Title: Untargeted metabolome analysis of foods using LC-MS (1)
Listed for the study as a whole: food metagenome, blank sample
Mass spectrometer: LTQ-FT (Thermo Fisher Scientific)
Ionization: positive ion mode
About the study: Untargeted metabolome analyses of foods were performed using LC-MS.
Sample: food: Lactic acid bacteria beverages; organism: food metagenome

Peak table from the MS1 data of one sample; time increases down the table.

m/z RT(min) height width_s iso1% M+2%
684.890 11.50 3.8e4 20 59 -
507.182 11.50 3.5e4 45 - -
684.938 11.50 3.5e4 23 - -
684.618 11.50 2.6e4 10 - -
685.455 11.54 6.5e4 22 - -
747.082 11.54 5.7e4 30 - -
184.073 11.54 5.4e4 11 - -
610.564 11.54 4.3e4 72 - -
686.024 11.54 3.3e4 17 - -
845.071 11.54 3.1e4 35 - -
667.120 11.54 2.8e4 37 - -
684.844 11.54 2.8e4 22 - -
685.980 11.54 2.6e4 27 - -
689.255 11.59 7.9e4 17 - -
517.714 11.59 7.0e4 62 - -
727.262 11.59 5.3e4 22 - -
675.748 11.59 5.2e4 85 - -
137.052 11.59 4.1e4 23 - -
518.465 11.59 3.3e4 29 - -
324.205 11.59 1.5e4 39 - -
962.239 11.64 7.2e4 72 - -
832.294 11.64 6.7e4 17 - -
1124.114 11.64 6.2e4 35 - -
612.643 11.64 6.0e4 27 - -
516.970 11.64 5.5e4 109 - -
677.016 11.64 5.4e4 62 - -
685.594 11.64 4.4e4 23 - -
613.684 11.64 3.6e4 28 - -
483.721 11.64 3.2e4 44 - -
684.394 11.64 2.3e4 23 - -
472.166 11.70 8.3e4 10 - -
563.832 11.70 4.3e4 96 - -
846.058 11.70 2.8e4 30 - -
361.137 11.82 6.2e4 18 - -
366.139 11.82 3.5e4 45 - -
993.336 11.82 2.7e4 22 - -
1153.383 11.87 7.5e4 34 43 -
1089.303 11.87 4.1e4 18 - -
947.265 11.87 1.9e4 20 - -
424.093 11.92 5.1e4 32 - -
1136.372 12.06 4.3e4 18 - -
247.081 12.06 2.9e4 29 - -
433.133 12.11 5.4e4 16 - -
259.081 12.11 4.2e4 32 - -
847.071 12.11 2.4e4 50 - -
325.201 12.11 1.7e4 15 - -
451.145 12.16 7.3e4 36 - -
959.673 12.16 4.0e4 32 - -
276.118 12.21 8.1e4 48 - -
613.198 12.21 5.4e4 36 - -
967.426 12.21 5.2e4 37 - -
909.249 12.21 5.1e4 17 - -
1122.343 12.21 3.3e4 53 - -
325.051 12.21 2.5e4 27 - -
673.213 12.26 5.2e4 30 - -
846.080 12.26 3.1e4 27 - -
849.217 12.31 7.9e4 20 - -
509.146 12.31 7.5e4 20 - -
927.259 12.31 7.0e4 23 32 -
1011.273 12.31 5.3e4 17 - -
671.198 12.31 5.0e4 23 - -
828.296 12.31 4.9e4 27 - -
472.166 12.31 4.9e4 28 - -
867.229 12.36 7.7e4 24 - -
1029.287 12.36 6.9e4 23 - -
631.209 12.36 4.6e4 51 - -
367.135 12.36 3.2e4 35 - -
851.253 12.36 3.2e4 21 - -
527.156 12.41 8.7e4 27 - -
1026.371 12.41 7.1e4 28 - -
846.308 12.41 6.4e4 30 - -
1008.359 12.41 4.7e4 24 - -
1107.313 12.41 4.1e4 37 51 -
425.176 12.41 3.7e4 14 - -
653.228 12.41 3.5e4 27 - -
1217.393 12.41 3.0e4 18 - -
446.185 12.41 2.7e4 15 - -
1047.309 12.45 8.1e4 32 - -
1039.336 12.45 3.0e4 16 - -
391.284 12.45 1.7e4 55 - -
885.246 12.50 8.8e4 32 - -
440.176 12.50 8.8e4 15 - -
1054.314 12.50 8.5e4 34 79 -
689.213 12.50 7.6e4 45 40 -
222.097 12.50 6.7e4 40 - -
337.160 12.50 4.2e4 15 - -
1225.354 12.50 2.7e4 22 98 -
1046.325 12.54 7.5e4 42 86 -
713.199 12.54 5.7e4 57 - -
864.315 12.54 5.3e4 38 - -
205.082 12.54 3.8e4 28 - -
869.271 12.54 3.5e4 38 - -
246.108 12.54 2.7e4 31 - -
564.213 12.54 2.4e4 16 - -
785.741 12.54 1.7e4 34 - -
529.186 12.58 6.3e4 20 - -
483.156 12.58 6.0e4 17 - -
216.098 12.58 4.6e4 13 - -
1044.381 12.58 4.2e4 31 - -
696.221 12.62 4.1e4 36 64 -
